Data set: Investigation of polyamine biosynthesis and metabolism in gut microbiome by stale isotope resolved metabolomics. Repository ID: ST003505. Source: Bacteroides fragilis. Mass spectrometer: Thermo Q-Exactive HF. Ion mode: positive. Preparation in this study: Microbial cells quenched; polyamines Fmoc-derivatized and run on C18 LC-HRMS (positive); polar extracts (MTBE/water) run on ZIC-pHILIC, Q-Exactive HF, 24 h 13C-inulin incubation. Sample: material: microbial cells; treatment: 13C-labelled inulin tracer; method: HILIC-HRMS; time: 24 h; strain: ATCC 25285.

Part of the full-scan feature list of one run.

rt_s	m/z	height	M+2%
355	149.9556	3.6e5	-
356	149.9310	5.9e5	-
356	166.0531	1.5e6	-
356	150.0638	1.4e6	-
356	120.0808	1.2e6	-
356	120.0480	7.5e5	-
356	153.0574	6.9e5	-
356	114.0664	5.3e5	-
356	118.0322	4.6e5	-
356	235.1649	4.4e5	-
357	132.0962	2.2e6	-
357	149.5273	4.0e5	-
357	150.5918	3.4e5	-
358	269.0877	2.8e6	-
358	144.1018	2.8e6	-
358	137.0457	2.8e6	-
358	315.1580	2.3e6	-
358	151.0578	1.7e6	-
358	61.0116	6.8e5	-
358	118.0813	2.9e5	-
358	237.0866	2.6e5	-
358	104.6607	2.6e5	-
358	333.1144	1.8e6	-
358	132.0970	1.5e6	-
358	69.0705	1.2e6	-
358	102.0553	1.1e6	-
358	330.2021	6.2e5	-
358	488.3956	5.9e5	-
358	176.1394	5.8e5	-
358	149.8535	4.3e5	-
358	185.0672	4.2e5	-
358	400.1822	3.7e5	-
358	106.0489	3.7e5	-
358	105.0565	3.6e5	-
358	186.0595	3.3e5	-
359	414.1978	1.4e6	-
359	375.2598	6.4e5	-
359	132.2709	2.9e5	-
359	150.2620	2.6e5	-
360	148.0426	2.5e6	-
360	72.0814	7.4e5	-
360	150.0514	1.4e6	-
360	418.1385	4.3e5	-
360	132.1154	3.0e5	-
360	150.0724	2.7e5	-
361	345.2492	5.8e5	-
362	60.0563	2.8e6	-
362	487.3923	2.0e6	-
362	102.0375	1.2e6	-
362	149.9547	6.4e5	-
362	150.0674	6.1e5	-
362	87.0268	3.8e5	-
362	314.1456	2.4e5	-
362	260.1876	9.2e5	-
362	150.1616	8.4e5	-
362	151.0551	5.8e5	-
362	146.0269	4.7e5	-
362	130.1590	4.6e5	-
362	150.0477	3.9e5	-
363	144.1018	2.1e6	-
364	150.1634	5.8e5	-
365	569.7864	2.8e5	-
365	118.0909	2.5e5	-
365	301.1504	2.1e6	-
365	261.1911	9.8e5	-
365	149.9524	6.8e5	-
365	155.0926	4.8e5	-
365	336.2277	4.2e5	-
365	260.1965	4.1e5	-
365	118.0814	2.4e5	-
366	130.0863	1.8e6	-
366	228.2321	1.5e6	-
366	214.1265	1.3e6	-
366	227.1137	4.3e5	-
366	326.1819	3.8e5	-
366	169.0970	3.6e5	-
366	223.0936	3.6e5	-
366	441.2546	3.5e5	-
366	121.0318	3.0e5	-
368	127.0727	3.3e5	-
370	182.0924	3.1e5	-
371	130.0863	1.8e6	-
371	212.1040	1.5e6	-
371	154.0723	7.8e5	-
371	180.1593	7.0e5	-
371	192.0866	5.2e5	-
371	111.0919	4.0e5	-
371	463.2216	3.5e5	-
371	398.3931	2.7e5	-
371	89.0714	2.5e5	-
372	279.1589	7.1e5	-
372	289.1392	4.3e5	-
372	568.2718	2.9e5	-
374	72.0814	2.1e6	-
374	230.2477	7.9e5	-
375	214.0907	3.3e5	-
375	118.0912	3.1e5	-
375	87.1003	2.9e5	-
375	152.1069	2.4e5	-
376	260.1239	1.4e6	-
376	266.1245	1.3e6	-
376	252.1089	1.3e6	-
376	187.1076	9.6e5	-
376	189.0869	8.3e5	-
376	218.0922	8.2e5	-
376	239.1388	4.9e5	-
376	60.0451	4.6e5	-
376	356.3714	2.9e5	-
376	117.0578	2.6e5	-
377	129.1023	2.0e6	-
377	397.3895	9.7e5	-
377	340.3479	6.0e5	-
377	316.1403	2.7e5	-
377	486.1813	3.3e5	-
377	203.1390	3.0e5	-
377	118.0815	2.4e5	-
378	114.0664	6.5e5	-
378	137.0457	5.7e5	-
378	120.0809	5.6e5	-
378	300.1438	4.3e5	-
378	136.0617	3.9e5	-
378	130.0500	3.1e5	-
378	72.0814	2.8e6	-
378	207.1038	8.5e5	-
378	191.0815	4.2e5	-
378	396.3945	2.6e5	-
379	144.0807	5.4e5	-
379	190.0861	2.5e5	-
380	146.0600	1.3e6	-
380	206.0945	1.1e6	-
380	117.0579	3.1e5	-
380	133.0318	2.0e6	-
380	175.0865	1.2e6	-
380	157.0760	1.2e6	-
380	263.6750	5.9e5	-
380	201.0659	3.5e5	-
380	204.2489	2.5e5	-
380	205.9503	2.4e5	-
381	542.4311	1.4e6	-
381	377.1814	7.8e5	-
381	526.3424	6.2e5	-
381	118.0654	6.2e5	-
381	391.2332	3.4e5	-
381	216.1338	2.6e5	-
381	221.0919	2.8e6	-
381	148.0425	4.7e5	-
381	114.0664	4.3e5	-
381	202.1799	2.6e5	-
381	209.1033	2.5e5	-
382	130.0652	7.8e5	-
382	132.0808	6.3e5	-
382	205.1116	4.1e5	-
382	164.1362	3.1e5	-
382	170.0599	2.7e5	-
382	227.0788	2.6e5	-
383	205.3006	2.5e5	-
383	212.1392	1.1e6	-
383	158.0839	7.0e5	-
383	194.0808	2.7e5	-
383	188.0806	2.5e5	-
384	263.1732	2.1e6	-
384	525.3391	2.0e6	-
384	219.0763	1.4e6	-
384	206.0945	1.3e6	-
384	205.0880	9.5e5	-
384	205.1083	9.4e5	-
384	172.0716	7.0e5	-
384	145.0785	6.5e5	-
384	130.1056	6.0e5	-
384	160.0948	5.9e5	-
384	310.3100	5.4e5	-
384	84.0813	5.0e5	-
384	222.0955	4.6e5	-
384	160.0756	4.1e5	-
384	155.0450	3.7e5	-
384	172.1080	3.3e5	-
384	234.0872	2.9e5	-
384	86.0969	2.7e6	-
384	304.8722	3.6e5	-
384	537.1655	2.3e5	-
385	203.0813	3.5e5	-
385	366.3728	3.2e5	-
385	420.2401	2.7e5	-
385	204.8939	2.5e5	-
386	336.3257	7.2e5	-
386	333.1918	3.6e5	-
386	420.1874	2.6e5	-
386	188.0607	2.4e5	-
386	157.0971	3.0e5	-
386	341.2182	2.9e5	-
386	185.1284	2.5e5	-
386	117.0578	2.3e5	-
388	278.1232	4.8e5	-
388	221.6420	3.9e5	-
389	224.1271	6.0e5	-
389	304.8689	3.2e5	-
389	268.1038	2.8e6	6
389	362.7083	6.1e5	-
389	383.3991	4.4e5	-
389	259.1131	4.2e5	-
390	446.2428	2.2e6	6
390	114.0916	8.9e5	-
390	118.0814	4.2e5	-
390	279.1466	3.5e5	-
390	107.0706	3.4e5	-
390	236.1493	2.7e5	-
391	149.0234	2.4e5	-
393	223.6251	2.4e6	-
393	216.0979	1.6e6	-
393	130.0863	1.6e6	-
393	628.3120	4.8e5	-
393	237.0868	4.7e5	-
393	199.0713	3.0e5	-
393	118.0655	2.7e5	-
393	363.2100	2.3e5	-
396	118.0815	5.3e5	-
396	134.0812	4.6e5	-
397	355.3679	8.9e5	-
398	571.2653	4.5e5	-
398	100.0509	2.7e5	-
398	126.0551	2.5e5	-
398	259.1287	5.1e5	-
399	104.0709	1.1e6	-
399	327.1899	6.8e5	-
399	304.8697	2.8e5	-
399	328.1611	2.5e5	-
399	277.1400	5.3e5	-
399	227.1389	4.1e5	-
399	332.1927	3.6e5	-
399	120.0657	2.8e5	-
401	195.1128	3.6e5	-
402	230.1134	1.6e6	-
402	358.1717	1.1e6	-
402	118.0815	1.0e6	-
402	118.0146	5.4e5	-
402	74.0243	2.3e5	-
403	159.0764	9.5e5	-
403	228.1160	6.5e5	-
403	391.2004	4.2e5	-
403	542.7909	2.5e5	-
404	204.0864	2.4e5	-
404	416.2863	5.9e5	-
404	117.9965	3.3e5	-
404	227.6546	3.1e5	-
404	231.1222	2.4e5	-
404	70.0658	2.3e5	-
405	243.1087	5.8e5	-
406	119.0835	8.1e5	-
407	371.2284	1.1e6	-
408	244.0928	1.9e6	-
408	230.6203	1.0e6	-
408	112.0507	6.7e5	-
408	118.1748	5.4e5	-
409	356.2176	5.1e5	-
409	460.2330	4.7e5	-
409	454.3019	2.7e5	-
409	118.0954	5.1e5	-
409	610.2825	4.0e5	-
410	118.0126	1.1e6	-
410	70.0657	3.6e5	-
410	675.6753	2.5e5	-
410	117.9985	4.9e5	-
411	202.0821	4.2e5	-
412	343.1609	2.4e6	-
412	118.0811	1.9e6	-
412	118.1591	1.8e6	-
412	455.2244	7.4e5	-
412	119.0926	4.0e5	-
412	331.2336	3.7e5	-
412	411.2347	3.3e5	-
412	200.1028	2.5e5	-
413	118.0146	7.7e5	-
413	198.1236	7.4e5	-
413	121.0875	3.8e5	-
413	117.9433	3.8e5	-
413	529.2974	2.6e5	-
413	118.0942	8.8e5	-
413	118.1742	5.6e5	-
413	133.1052	4.6e5	-
413	235.1650	3.4e5	-
413	246.1810	3.2e5	-
413	118.2302	3.1e5	-
413	457.4268	2.7e5	-
414	243.6592	3.2e5	-
414	118.0902	1.5e6	-
415	118.0745	3.7e5	-
415	70.0657	4.3e5	-
415	304.8738	3.5e5	-
416	200.1757	3.0e5	-
417	170.0923	2.1e6	-
417	119.0834	1.3e6	-
417	304.1500	1.1e6	-
417	485.3077	9.8e5	-
417	344.1337	8.5e5	-
417	473.3078	6.8e5	-
417	117.7156	5.6e5	-
417	118.4587	5.3e5	-
417	432.2086	2.9e5	-
417	552.2297	2.4e5	-
418	344.1645	3.8e5	-
419	118.0824	2.2e6	-
419	133.1336	2.6e5	-
419	145.0971	5.3e5	-
421	243.1576	1.1e6	-
421	601.2954	2.6e5	-
421	102.1281	2.8e6	-
421	118.0122	8.1e5	-
421	118.0949	4.6e5	-
421	116.0659	4.5e5	-
421	341.1565	4.5e5	-
421	118.1018	2.5e5	-
421	118.2282	2.4e5	-
422	118.0913	1.8e6	-
422	118.1591	1.1e6	-
422	274.0919	8.9e5	-
422	334.1605	8.8e5	-
422	288.2027	2.4e5	-
423	630.3242	3.0e5	-
423	472.2034	2.3e5	-
423	131.0897	1.3e6	-
423	133.1052	6.2e5	-
423	285.1555	3.5e5	-
423	304.8742	3.0e5	-
424	118.0924	1.4e6	-
424	522.2192	4.1e5	-
424	118.0970	3.5e5	-
424	467.4203	2.5e5	-
425	318.1657	8.0e5	-
425	118.0940	6.9e5	-
425	351.1735	4.5e5	-
425	116.0788	4.2e5	-
425	250.1528	3.5e5	-
425	136.1063	3.3e5	-
426	285.0828	3.9e5	-
426	361.2441	3.1e5	-
426	410.6950	2.6e5	-
427	84.0813	7.1e5	-
427	249.1450	7.0e5	-
427	245.1606	4.5e5	-
427	215.1360	3.3e5	-
427	541.2489	2.7e5	-
427	554.2640	2.6e5	-
427	615.2800	2.4e5	-
427	150.0583	2.0e6	-
427	118.0915	1.1e6	-
427	488.2347	7.9e5	-
427	120.0809	3.4e5	-
427	114.0665	3.4e5	-
427	145.0607	3.2e5	-
427	136.0618	3.1e5	-
427	202.1801	2.8e5	-
428	118.0824	1.2e6	-
428	277.1341	2.8e5	-
428	581.8140	2.3e5	-
429	152.0567	1.7e6	-
429	428.2616	9.3e5	-
429	553.2611	7.9e5	-
429	374.1656	3.1e5	-
429	399.2350	2.9e5	-
430	214.6343	1.7e6	-
430	116.0659	1.6e6	-
430	115.9988	1.1e6	-
430	118.0126	5.4e5	-
430	115.9842	4.9e5	-
430	120.0842	3.3e5	-
430	195.0764	2.5e5	-
432	182.0923	7.5e5	-
432	267.1197	4.6e5	-
432	245.1494	2.8e5	-
434	344.1813	6.3e5	-
434	317.1453	3.8e5	-
434	354.2021	3.3e5	-
434	144.1382	2.4e5	-
435	166.0723	1.1e6	-
435	115.9840	1.0e6	-
435	115.9315	4.5e5	-
435	304.8732	3.0e5	-
435	198.0889	1.3e6	-
436	116.0574	2.9e5	-
436	130.1590	1.8e6	-
437	116.0923	2.9e5	-
437	181.0970	1.3e6	-
437	391.1820	4.4e5	-
438	286.1395	2.7e6	-
438	116.1566	1.5e6	-
438	116.0627	8.3e5	-
438	385.0730	4.7e5	-
439	116.1415	2.3e6	-
439	115.7094	1.1e6	-
439	127.1229	6.4e5	-
439	115.9987	1.3e6	-
439	116.4334	1.0e6	-
440	116.1582	9.3e5	-
440	236.1503	3.7e5	-
440	619.3271	2.8e5	-
440	130.1590	2.4e6	-
440	116.0005	1.1e6	-
440	327.1580	4.8e5	-
441	309.1475	2.8e5	-
441	229.0930	2.7e5	-
